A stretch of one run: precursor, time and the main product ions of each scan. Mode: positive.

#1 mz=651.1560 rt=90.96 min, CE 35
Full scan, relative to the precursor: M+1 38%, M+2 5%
ions = [(271.0598,100),(433.0991,5),(519.0427,59),(564.9791,7)]

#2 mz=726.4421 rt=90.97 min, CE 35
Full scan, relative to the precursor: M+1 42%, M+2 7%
ions = [(251.1254,4),(297.2669,6),(307.1616,12),(419.3253,5),(437.3477,8),(461.3799,11),(493.3958,5),(501.3986,8),(511.3643,30),(529.3875,100),(547.3134,13),(553.1623,4),(569.7712,3),(580.0589,3),(597.4254,4),(673.5101,15),(691.3146,15),(709.4730,4)]

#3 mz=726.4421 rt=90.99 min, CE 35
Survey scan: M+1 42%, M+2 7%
ions = [(265.1921,7),(275.7329,10),(295.1690,9),(308.2573,11),(365.3950,11),(369.1517,22),(447.3447,16),(462.2781,17),(493.3430,8),(503.4114,10),(512.3191,23),(529.2968,48),(530.3852,100),(548.2404,23),(673.7106,12),(674.5487,11),(677.5772,17),(681.1693,11),(692.0048,17),(692.6599,14),(709.4524,9),(710.4602,13)]

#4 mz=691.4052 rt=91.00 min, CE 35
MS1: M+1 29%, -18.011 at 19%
ions = [(223.1377,3),(357.2479,31),(391.0374,3),(437.2339,4),(461.4545,5),(487.4287,3),(493.4144,3),(501.2404,9),(511.4777,31),(519.3912,3),(529.4268,100),(545.2807,5),(547.3565,8),(553.3884,7),(599.1909,4),(631.3246,7),(637.4372,4),(655.4643,13),(673.3751,61)]

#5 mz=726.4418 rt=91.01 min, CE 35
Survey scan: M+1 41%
ions = [(253.1470,9),(292.9483,12),(365.1860,11),(367.2873,8),(397.0343,8),(443.3272,8),(481.0472,11),(490.1928,8),(511.2558,13),(512.4058,24),(529.4311,44),(530.4293,100),(548.4172,20),(554.9622,11),(655.4997,8),(667.0738,7),(681.5510,10),(685.5262,8),(691.7902,24),(692.5140,14),(709.2056,17),(709.9262,16)]

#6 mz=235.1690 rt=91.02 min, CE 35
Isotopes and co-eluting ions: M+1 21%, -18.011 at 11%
ions = [(105.0162,3),(106.8940,4),(110.9661,4),(119.0770,9),(121.0458,23),(123.0139,4),(125.0721,12),(133.0748,9),(136.9355,12),(141.0747,9),(147.1028,5),(151.0646,5),(161.1035,5),(165.0470,8),(175.1331,37),(177.1310,6),(179.0166,66),(189.1021,85),(193.1703,5),(199.0946,7),(207.1141,7),(217.1453,100)]

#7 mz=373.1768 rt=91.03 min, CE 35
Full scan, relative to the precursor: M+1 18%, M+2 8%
ions = [(120.9316,18),(148.8900,10),(165.0992,6),(207.1144,8),(229.0810,10),(242.1910,6),(244.2208,6),(255.1955,5),(267.2165,10),(273.1534,9),(283.2770,30),(284.2699,6),(313.1887,10),(325.7538,9),(327.2928,9),(329.1185,8),(341.8267,9),(344.9863,5),(354.4029,100),(355.2524,76),(356.1138,18),(357.2101,32)]

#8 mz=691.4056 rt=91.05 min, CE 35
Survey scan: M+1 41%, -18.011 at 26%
ions = [(300.9575,4),(357.2402,17),(419.4169,7),(437.3198,12),(441.3249,11),(455.2850,3),(475.3436,3),(493.4809,5),(501.4578,10),(511.4655,35),(519.3965,7),(527.4869,6),(529.4318,100),(547.3734,7),(599.3943,7),(619.3350,6),(629.3883,4),(631.2767,20),(637.4422,9),(655.6216,14),(672.7547,11),(673.5349,56)]

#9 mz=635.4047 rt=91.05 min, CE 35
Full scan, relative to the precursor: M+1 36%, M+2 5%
ions = [(313.3481,17),(379.3247,3),(407.2394,7),(493.3883,100),(591.3599,14),(617.4639,58)]

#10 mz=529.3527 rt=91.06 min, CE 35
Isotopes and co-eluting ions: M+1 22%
ions = [(169.0747,5),(171.0146,4),(205.1686,4),(213.0497,6),(223.1071,28),(227.2145,4),(235.1542,4),(267.2321,4),(287.1782,4),(297.2903,6),(301.1743,5),(329.2477,4),(339.2971,6),(409.3491,7),(419.2713,21),(437.3737,22),(455.3172,9),(473.4873,4),(493.4583,8),(501.4609,9),(510.8127,5),(511.4211,100)]

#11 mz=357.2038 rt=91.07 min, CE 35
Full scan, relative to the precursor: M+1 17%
ions = [(257.1760,100),(315.2910,3),(338.3773,13),(339.1711,20)]

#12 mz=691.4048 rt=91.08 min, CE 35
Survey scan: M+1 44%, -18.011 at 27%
ions = [(223.0652,4),(307.2534,4),(339.3904,5),(357.3065,14),(441.3786,4),(461.3582,4),(487.2919,5),(491.3091,3),(501.5230,5),(511.3506,23),(519.3567,4),(529.4659,100),(539.5333,4),(547.3995,9),(631.0453,5),(637.4545,6),(645.2916,3),(655.3456,10),(673.4230,49)]

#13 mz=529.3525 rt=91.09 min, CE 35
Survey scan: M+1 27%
ions = [(171.0295,5),(185.0893,5),(223.1769,31),(265.2727,4),(267.3157,4),(283.3455,5),(297.2276,5),(301.3312,5),(373.3427,4),(401.3734,5),(409.3716,6),(419.3428,18),(437.4682,30),(441.2794,4),(455.3945,15),(473.3870,6),(475.4796,4),(485.2967,4),(493.4291,9),(501.4470,6),(511.3678,100),(512.2037,4)]

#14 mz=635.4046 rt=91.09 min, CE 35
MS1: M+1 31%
ions = [(313.3277,24),(406.9363,5),(493.3395,100),(537.5140,3),(591.3176,17),(617.4438,63)]

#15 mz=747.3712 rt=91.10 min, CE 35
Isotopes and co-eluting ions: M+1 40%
ions = [(271.0661,24),(313.1204,18),(345.3755,16),(386.3143,16),(387.3237,17),(401.3524,15),(433.2260,15),(443.1929,14),(445.0977,13),(476.2040,17),(507.1901,100),(508.4752,16),(511.2014,20),(519.3565,78),(557.2247,13),(589.5877,13),(617.3864,16),(627.6859,13),(643.3802,21),(667.8166,15),(728.5394,31),(729.3233,51)]

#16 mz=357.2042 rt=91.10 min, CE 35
ions = [(247.2297,5),(257.1584,100),(339.2191,23)]

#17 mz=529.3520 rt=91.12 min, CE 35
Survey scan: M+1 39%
ions = [(171.1332,5),(185.2237,4),(187.2148,4),(195.2229,5),(213.2234,4),(223.0781,32),(229.0989,4),(247.1618,4),(267.1312,4),(285.3583,6),(301.2874,5),(381.0897,5),(391.3187,5),(401.4413,10),(419.3658,19),(437.4576,20),(455.3712,19),(459.3350,5),(473.5048,4),(493.3664,4),(501.3798,6),(511.3789,100)]

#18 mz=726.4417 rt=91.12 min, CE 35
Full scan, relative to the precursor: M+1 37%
ions = [(225.0538,20),(241.1930,17),(263.0595,28),(367.2158,16),(393.3094,24),(396.2450,18),(404.1829,20),(457.3890,61),(463.4321,28),(490.0771,20),(493.3159,37),(507.7560,18),(511.5674,27),(529.4693,100),(530.3289,39),(531.4073,75),(544.2982,28),(639.9843,20),(675.2293,91),(690.8730,25),(693.2811,64),(710.5809,75)]

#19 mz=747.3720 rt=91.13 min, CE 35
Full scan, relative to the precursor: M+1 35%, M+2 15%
ions = [(363.4059,21),(377.0626,12),(395.1755,15),(449.3982,16),(459.4512,15),(469.3002,27),(471.4542,12),(473.4603,28),(488.8859,15),(507.3091,16),(519.4266,45),(535.4283,15),(563.5412,13),(572.6052,11),(575.3267,13),(584.3909,15),(617.5330,10),(647.9909,13),(679.2181,15),(684.9219,12),(687.0200,16),(729.3736,100)]

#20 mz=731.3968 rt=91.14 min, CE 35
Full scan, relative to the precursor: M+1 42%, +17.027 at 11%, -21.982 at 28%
ions = [(481.3121,30),(491.2891,100),(663.5654,3)]

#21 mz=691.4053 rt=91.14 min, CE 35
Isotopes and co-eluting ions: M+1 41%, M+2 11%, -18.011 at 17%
ions = [(311.2472,10),(420.3953,7),(456.7203,7),(461.3975,9),(501.4480,9),(503.4752,9),(511.5493,13),(512.3857,30),(529.4088,39),(530.4774,100),(533.7390,7),(548.5740,11),(582.1395,6),(598.4242,6),(599.4385,7),(605.1234,6),(632.3133,13),(638.2188,17),(656.6745,11),(673.5908,24),(674.3843,61),(675.4902,8)]

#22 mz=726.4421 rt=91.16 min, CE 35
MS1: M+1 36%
ions = [(250.9369,20),(292.0580,27),(338.9647,15),(348.8127,19),(407.3451,17),(412.0556,20),(440.2990,21),(471.4158,14),(512.3885,15),(513.3383,84),(526.3832,15),(530.2874,38),(531.4835,100),(549.6456,19),(569.2017,16),(652.3434,24),(687.2356,15),(691.7933,17),(693.2905,39),(701.6606,41),(710.4731,42),(711.2262,47)]

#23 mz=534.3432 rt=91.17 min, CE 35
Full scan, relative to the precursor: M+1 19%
ions = [(177.1615,28),(189.1288,23),(190.1614,21),(268.0048,54),(269.2681,31),(296.2276,19),(305.9376,23),(318.2536,28),(319.8994,26),(336.3967,50),(374.1158,23),(418.2876,28),(434.3864,28),(435.1959,22),(443.1057,35),(446.6547,47),(462.9818,28),(476.4905,25),(498.7465,31),(516.3456,100),(517.1042,98),(518.2563,28)]

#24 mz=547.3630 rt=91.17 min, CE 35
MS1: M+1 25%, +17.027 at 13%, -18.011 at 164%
ions = [(194.9331,4),(223.0576,4),(296.3472,41),(297.3241,6),(307.3013,3),(341.2662,3),(362.7134,5),(374.8101,3),(419.3203,3),(459.3888,4),(461.3013,4),(473.4417,6),(475.4138,5),(501.1890,5),(511.3937,20),(528.5950,10),(529.3895,100)]

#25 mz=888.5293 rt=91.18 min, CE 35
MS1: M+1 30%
ions = [(341.3664,23),(349.2723,17),(369.3468,12),(385.0793,16),(423.3311,11),(486.7070,13),(490.4893,36),(493.4142,19),(529.5375,100),(569.4844,13),(637.4922,24),(673.4865,57),(691.8904,16),(706.4203,18),(707.1714,36),(740.5784,13),(774.9103,23),(844.6902,37),(851.2918,12),(856.2144,12),(860.1734,22),(871.4429,20)]

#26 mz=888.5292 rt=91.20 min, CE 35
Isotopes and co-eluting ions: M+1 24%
ions = [(310.2873,11),(377.3604,11),(455.3496,23),(456.5330,28),(466.9910,17),(485.2385,19),(491.8554,27),(497.3956,11),(511.3567,40),(527.3888,9),(529.4695,100),(598.8239,43),(640.0938,12),(673.2828,60),(673.9692,13),(693.5464,8),(705.8358,22),(770.6745,20),(812.8222,20),(852.6252,9),(853.3246,31),(870.7992,15)]

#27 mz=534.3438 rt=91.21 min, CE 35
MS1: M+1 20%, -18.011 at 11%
ions = [(221.2770,13),(235.1205,8),(271.7299,14),(278.1763,16),(281.0988,8),(287.0081,13),(305.2235,10),(319.2664,14),(376.0575,11),(379.8555,21),(393.1147,13),(405.2783,10),(422.1767,19),(449.9159,16),(472.4783,18),(476.4911,11),(485.3987,17),(488.3206,26),(507.0511,17),(516.3824,100),(517.3041,35),(524.8895,8)]

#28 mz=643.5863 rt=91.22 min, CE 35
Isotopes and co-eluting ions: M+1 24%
ions = [(354.1737,27),(354.9025,24),(409.2073,39),(428.4878,19),(451.5199,21),(453.2916,23),(463.4564,19),(491.5222,21),(511.4830,19),(520.5714,18),(547.6902,19),(569.4136,25),(571.4882,34),(585.4907,36),(597.3341,42),(599.1755,36),(601.1183,20),(607.8351,34),(611.1893,21),(615.2361,30),(624.8950,70),(625.7269,100)]

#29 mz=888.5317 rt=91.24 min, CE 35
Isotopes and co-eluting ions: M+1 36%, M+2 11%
ions = [(307.3505,8),(313.2254,8),(335.1432,12),(475.4524,23),(499.4520,22),(524.3250,13),(529.5378,100),(553.4506,12),(584.2333,10),(632.7921,10),(655.2911,9),(673.5026,63),(691.4719,18),(694.6207,13),(702.5567,12),(742.8405,9),(754.3267,8),(783.5093,11),(785.9532,12),(828.6882,12),(840.4299,11),(870.1179,22)]

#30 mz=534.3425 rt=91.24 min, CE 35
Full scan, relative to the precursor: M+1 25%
ions = [(169.2097,8),(209.0233,14),(223.1651,11),(266.2196,8),(267.0133,8),(283.3077,9),(285.2299,9),(296.3143,29),(326.3746,11),(333.2286,7),(340.3259,15),(395.3380,10),(437.1940,8),(473.2373,11),(476.8909,16),(481.2151,13),(488.4638,16),(504.4288,8),(510.9780,10),(515.1614,9),(516.3195,100),(518.9986,23)]

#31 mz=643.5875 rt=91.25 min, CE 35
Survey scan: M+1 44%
ions = [(197.2018,34),(311.0921,34),(335.7302,35),(397.1124,23),(409.2347,26),(421.1289,30),(441.3126,24),(453.1929,40),(457.3270,28),(467.4374,36),(472.4614,24),(483.1665,22),(497.6017,34),(511.4287,38),(513.1647,33),(555.6197,22),(583.6910,50),(600.5849,28),(609.6489,25),(611.3742,100),(624.8364,24),(626.8219,39)]

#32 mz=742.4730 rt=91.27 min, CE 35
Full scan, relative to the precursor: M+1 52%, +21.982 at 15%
ions = [(254.7874,9),(361.9023,15),(380.9443,12),(473.6509,9),(502.2609,8),(503.4018,9),(522.2953,13),(526.5432,8),(569.2225,9),(604.5997,8),(646.8522,13),(679.8282,10),(682.7224,10),(689.4579,11),(697.7142,8),(706.6552,7),(707.4284,19),(710.1397,100),(714.1729,9),(723.1062,17),(724.2657,14),(725.2635,17)]

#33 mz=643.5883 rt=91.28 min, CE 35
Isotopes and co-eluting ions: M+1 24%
ions = [(288.0985,16),(297.1414,21),(336.0748,17),(340.3827,14),(371.1321,14),(381.2383,24),(407.0318,40),(413.4301,19),(424.1995,28),(429.3759,25),(431.4186,15),(453.2307,19),(457.2964,19),(477.1906,29),(495.5642,17),(512.2764,18),(556.2670,19),(569.3942,15),(583.4859,41),(611.3687,52),(625.3050,100),(626.2905,18)]

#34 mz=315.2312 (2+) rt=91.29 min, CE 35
ions = [(137.0665,6),(171.1911,5),(173.1527,12),(175.0310,3),(265.2422,10),(283.1656,100),(296.3409,7),(297.1622,11)]

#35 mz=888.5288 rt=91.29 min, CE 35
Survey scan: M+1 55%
ions = [(303.1081,25),(373.1902,22),(403.6730,29),(495.3181,14),(511.4468,17),(529.7148,67),(530.6552,100),(538.3476,18),(555.2745,13),(581.3189,11),(631.2017,16),(661.7272,11),(673.8745,19),(674.4972,20),(697.5416,16),(707.0164,13),(715.3937,25),(741.6550,18),(789.8482,16),(871.0637,17),(871.7961,14),(873.3759,17)]

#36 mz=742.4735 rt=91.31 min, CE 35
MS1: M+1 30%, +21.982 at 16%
ions = [(285.3563,21),(325.3723,28),(420.2217,21),(462.3644,32),(475.4395,23),(480.0723,24),(545.4173,89),(552.4793,20),(557.8018,37),(640.3555,47),(654.4288,29),(657.4626,37),(689.3266,100),(696.2178,31),(707.1442,56),(708.3619,20),(709.3328,29),(710.3746,75),(723.8066,36),(724.6321,48),(725.4651,25),(727.4950,32)]

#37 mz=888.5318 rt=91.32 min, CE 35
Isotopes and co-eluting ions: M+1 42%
ions = [(267.0101,54),(309.9785,62),(425.1913,67),(452.3135,62),(461.3293,51),(508.9667,84),(530.4275,63),(531.3456,70),(533.5276,59),(551.4023,47),(572.5989,72),(627.3624,50),(674.3381,70),(689.5600,70),(727.3336,97),(753.6379,53),(759.0417,55),(783.7897,53),(811.7972,46),(815.5475,100),(831.4966,46),(857.7692,64)]

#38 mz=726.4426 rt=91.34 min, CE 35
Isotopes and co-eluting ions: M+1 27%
ions = [(307.3747,12),(324.9800,4),(355.1044,6),(366.3657,6),(371.0680,5),(420.4510,4),(461.5657,22),(479.5518,10),(493.4797,7),(501.4059,8),(509.3396,5),(511.2818,21),(529.4113,100),(547.4849,14),(571.2501,6),(587.3420,7),(597.5162,13),(673.6074,7),(680.3860,4),(691.1609,16),(707.2430,7),(708.4783,14)]

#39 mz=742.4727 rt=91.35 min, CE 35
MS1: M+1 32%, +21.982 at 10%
ions = [(305.2093,22),(359.3727,14),(410.4470,21),(437.9586,21),(441.4062,17),(442.9795,27),(479.4573,13),(511.4980,18),(524.3691,17),(543.6285,18),(545.2943,100),(558.3476,25),(587.1402,32),(596.1660,14),(611.4728,15),(654.2115,35),(654.8171,18),(688.9830,42),(689.5977,20),(707.1485,19),(710.3293,82),(724.2616,36)]

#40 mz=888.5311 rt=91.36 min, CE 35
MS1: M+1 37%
ions = [(303.0738,23),(339.2781,13),(385.1520,10),(473.1603,21),(530.1322,100),(545.8203,24),(559.2092,13),(559.8195,9),(597.8051,11),(633.3950,12),(651.4760,10),(674.3881,63),(677.2946,12),(692.6270,10),(703.5291,11),(706.8674,20),(757.1468,11),(791.3986,12),(815.0386,18),(843.4244,10),(845.0946,11),(851.8607,10)]

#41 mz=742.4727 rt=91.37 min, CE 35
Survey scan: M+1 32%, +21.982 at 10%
ions = [(265.1450,22),(296.9067,16),(349.1982,22),(377.8115,26),(395.1669,14),(411.1670,20),(474.6587,13),(492.1578,14),(528.2015,24),(532.4568,14),(544.1757,24),(546.4874,75),(555.4259,14),(575.5025,15),(581.2927,29),(640.6700,26),(655.5010,13),(669.0935,14),(683.5552,18),(699.4620,13),(711.4153,45),(725.3934,100)]

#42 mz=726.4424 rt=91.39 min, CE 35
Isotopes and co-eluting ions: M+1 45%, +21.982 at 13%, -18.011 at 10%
ions = [(391.0148,9),(455.4070,10),(461.2732,18),(477.4644,8),(489.0543,16),(495.3565,10),(510.6229,7),(511.4225,24),(528.7230,11),(529.3942,100),(547.2625,19),(554.6007,9),(568.4603,9),(575.5048,11),(597.4053,38),(641.1273,15),(667.6096,13),(673.4993,27),(676.7792,9),(691.5290,11),(708.3461,44),(709.1749,30)]

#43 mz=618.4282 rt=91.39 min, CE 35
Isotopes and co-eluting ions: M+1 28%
ions = [(207.1960,13),(211.2620,15),(221.2481,25),(225.1859,22),(232.8790,15),(247.2850,15),(255.1806,17),(263.2509,15),(270.9804,20),(282.3260,16),(336.8999,13),(345.0634,16),(350.2749,12),(364.0167,18),(383.2903,16),(414.4176,34),(476.5584,14),(490.3800,16),(503.4470,12),(569.0477,15),(582.5027,100),(600.4538,50)]

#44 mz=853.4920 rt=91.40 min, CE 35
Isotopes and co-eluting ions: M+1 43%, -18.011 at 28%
ions = [(377.1401,50),(384.2502,35),(483.8041,44),(529.0389,37),(535.4898,29),(545.5703,40),(551.6366,30),(582.9202,27),(587.3445,38),(639.3332,34),(661.4434,32),(677.5598,31),(685.3315,27),(689.1137,89),(706.6121,28),(719.7579,31),(721.4316,35),(722.0327,27),(761.1894,36),(775.2459,36),(793.3327,100),(816.9659,28)]

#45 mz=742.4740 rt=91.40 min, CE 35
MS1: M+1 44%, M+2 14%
ions = [(355.2737,18),(413.4130,12),(449.2680,53),(493.4126,21),(503.4726,14),(523.3716,20),(531.4540,22),(545.7454,43),(546.5486,35),(555.3700,12),(559.5380,16),(561.1722,18),(581.6077,24),(583.5257,20),(595.3553,12),(613.2986,14),(615.1177,37),(638.9717,49),(641.6481,32),(655.1096,19),(693.5001,13),(725.3501,100)]

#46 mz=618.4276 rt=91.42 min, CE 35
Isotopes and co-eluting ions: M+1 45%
ions = [(195.0313,17),(207.2547,19),(211.2157,22),(221.0965,25),(233.1427,23),(237.1787,29),(255.0042,31),(263.3131,18),(270.2854,20),(286.7253,18),(345.3773,19),(357.2318,20),(383.2274,31),(413.8024,20),(475.2542,17),(490.2659,23),(520.4454,24),(564.4300,17),(567.4684,35),(581.7373,26),(582.4443,100),(600.3904,61)]

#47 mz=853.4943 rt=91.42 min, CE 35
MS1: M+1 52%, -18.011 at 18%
ions = [(399.2268,30),(443.2725,27),(455.3509,24),(507.4026,19),(509.1095,18),(519.2415,22),(523.1508,17),(549.4103,19),(565.3582,38),(581.4592,52),(593.8648,17),(633.1171,15),(639.5394,29),(667.6201,26),(675.5262,22),(685.4096,14),(723.4587,28),(737.3884,18),(767.1443,14),(779.4505,39),(809.4913,14),(835.5589,100)]

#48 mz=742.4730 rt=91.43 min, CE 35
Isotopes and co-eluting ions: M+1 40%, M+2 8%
ions = [(309.3131,23),(313.0497,21),(345.1873,17),(371.2742,29),(441.0346,18),(497.5162,17),(505.1526,33),(539.3908,22),(541.3264,19),(546.5790,37),(551.5319,17),(557.4265,24),(563.4746,22),(571.5507,30),(573.1373,36),(575.5904,18),(581.5096,46),(599.5941,27),(654.6592,20),(683.4588,23),(685.4526,25),(725.4415,100)]

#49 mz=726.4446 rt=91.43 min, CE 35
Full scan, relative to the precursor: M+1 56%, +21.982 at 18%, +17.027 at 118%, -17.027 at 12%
ions = [(419.3492,18),(461.4884,25),(470.5490,16),(501.3046,10),(511.5209,12),(526.4462,22),(529.3461,100),(535.4531,11),(538.2763,15),(567.2994,10),(597.5748,49),(624.2686,23),(631.5458,12),(633.3605,15),(682.0602,10),(689.4360,12),(690.5511,12),(691.3194,36),(693.3863,12),(694.5428,28),(708.4937,73),(709.3343,15)]

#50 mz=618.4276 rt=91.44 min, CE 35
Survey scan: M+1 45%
ions = [(182.9986,10),(209.1607,9),(212.9588,10),(234.2425,9),(259.1363,8),(263.2822,9),(283.2512,7),(361.2590,12),(373.2893,7),(384.1080,13),(401.3474,8),(417.3391,9),(450.5339,7),(477.0662,34),(491.2781,27),(559.0511,9),(561.3809,8),(565.4036,13),(574.6984,9),(582.5987,9),(583.3651,72),(601.4684,100)]

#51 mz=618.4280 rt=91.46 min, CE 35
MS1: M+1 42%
ions = [(209.0808,12),(221.1250,21),(233.1547,17),(255.2203,43),(263.2930,10),(271.3179,11),(273.2520,19),(281.3073,12),(288.9991,16),(327.0275,10),(336.9575,11),(365.2415,17),(383.4540,29),(399.4897,13),(411.2778,11),(414.3309,21),(429.2840,14),(490.3474,16),(502.4134,13),(567.3850,16),(582.3860,100),(600.1495,75)]

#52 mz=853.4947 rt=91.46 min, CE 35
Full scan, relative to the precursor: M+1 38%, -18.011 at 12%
ions = [(373.1965,12),(403.0918,12),(408.1730,12),(429.2480,21),(474.0359,14),(501.5698,29),(509.3210,14),(517.2637,14),(543.2070,18),(551.1234,15),(607.3389,15),(653.3057,29),(665.4131,21),(685.7416,12),(705.6166,14),(720.4561,18),(749.5900,15),(765.0526,13),(782.5840,20),(817.9023,26),(821.2753,15),(835.4135,100)]

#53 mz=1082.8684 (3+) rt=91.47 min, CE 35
ions = [(456.0732,38),(557.2052,43),(651.3333,31),(715.0436,38),(859.8521,30),(874.7048,30),(878.1598,50),(949.8317,33),(960.8983,98),(988.4041,23),(995.3689,35),(1018.5609,30),(1023.0793,33),(1036.3433,100),(1041.3501,27),(1233.3298,42),(1259.9497,27),(1338.4659,38),(1374.9390,32),(1483.6201,18),(1484.3019,33),(1609.9551,48)]

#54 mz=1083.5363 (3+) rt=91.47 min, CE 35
ions = [(507.2814,31),(637.4655,29),(855.0422,41),(871.5889,100),(928.4003,62),(945.1055,63),(968.0336,41),(1001.4741,39),(1009.4843,62),(1010.3628,58),(1085.1948,50),(1102.8503,32),(1129.9070,81),(1228.8286,39),(1233.7424,80),(1269.6613,47),(1304.4338,46),(1327.3300,39),(1405.4023,39),(1484.3904,69),(1608.2308,70),(1727.2797,34)]

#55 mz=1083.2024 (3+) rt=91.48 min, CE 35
ions = [(396.8182,26),(403.0652,43),(685.4412,29),(781.4525,36),(1022.6885,41),(1023.8169,25),(1041.3816,100),(1059.4746,25),(1064.6212,60),(1067.1003,26),(1113.3254,63),(1138.7948,26),(1139.8712,47),(1275.6396,42),(1335.8729,29),(1358.1572,30),(1403.7876,28),(1419.9681,26),(1483.9750,28),(1538.8307,38),(1609.9283,29),(1670.1971,32)]

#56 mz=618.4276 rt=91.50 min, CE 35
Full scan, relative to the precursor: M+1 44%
ions = [(222.0810,15),(234.2228,14),(255.2177,12),(260.3139,11),(271.0705,13),(313.3116,12),(399.8145,10),(402.4221,15),(413.2348,13),(415.2980,26),(440.0400,10),(457.2310,12),(477.3811,24),(489.1817,12),(490.4103,11),(491.4066,17),(527.3041,10),(561.3367,14),(573.3497,15),(583.3642,69),(586.6158,10),(601.4461,100)]

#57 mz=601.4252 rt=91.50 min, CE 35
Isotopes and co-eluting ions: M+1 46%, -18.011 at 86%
ions = [(225.1549,9),(305.0758,8),(343.3242,12),(385.3332,9),(395.2026,8),(411.2766,23),(415.4855,18),(425.2805,20),(473.2534,9),(477.8773,12),(509.5561,10),(527.2916,20),(528.6491,11),(541.3040,64),(542.4174,12),(543.4944,13),(565.3879,46),(571.3681,15),(573.4226,12),(582.8334,22),(583.5665,100),(584.5223,16)]

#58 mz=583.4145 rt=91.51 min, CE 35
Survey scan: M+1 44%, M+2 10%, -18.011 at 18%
ions = [(217.1738,7),(221.1962,9),(293.0981,5),(309.1441,5),(325.2513,5),(335.1753,8),(359.1413,8),(361.3875,5),(363.3704,5),(371.2994,6),(375.4375,8),(397.3180,7),(399.2847,8),(408.3665,6),(438.3759,5),(452.9701,5),(483.5079,7),(491.4797,16),(509.3368,15),(523.2969,8),(547.2446,23),(565.3866,100)]

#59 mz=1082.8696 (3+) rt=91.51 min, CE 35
ions = [(638.7783,59),(702.5975,100),(741.4917,24),(762.5081,22),(780.7177,23),(809.3381,43),(892.6176,29),(921.6521,34),(941.9103,51),(949.9121,43),(964.2056,42),(1011.0229,55),(1040.5635,39),(1041.3713,26),(1042.2340,58),(1063.9897,47),(1193.6234,64),(1225.8346,80),(1232.3927,18),(1370.5575,44),(1558.7316,36),(1687.7727,31)]

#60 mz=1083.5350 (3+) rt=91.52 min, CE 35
ions = [(497.3050,43),(507.2396,36),(681.3449,44),(685.3937,36),(832.0294,33),(894.3208,50),(944.4739,34),(1039.3961,100),(1041.0276,47),(1042.1400,37),(1064.9648,36),(1103.9641,71),(1222.8030,49),(1227.5472,99),(1235.2123,28),(1369.6190,35),(1370.9181,51),(1421.2484,48),(1484.9724,48),(1528.6859,28),(1769.0637,32),(1788.3009,39)]

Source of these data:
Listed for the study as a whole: Petroselinum crispum, blank sample
Mass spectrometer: LTQ-FT (Thermo Fisher Scientific)
Run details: cultivar: Paramount; tissue: shoot; organism: Petroselinum crispum
Project: LC-MS analysis of parsley
Repository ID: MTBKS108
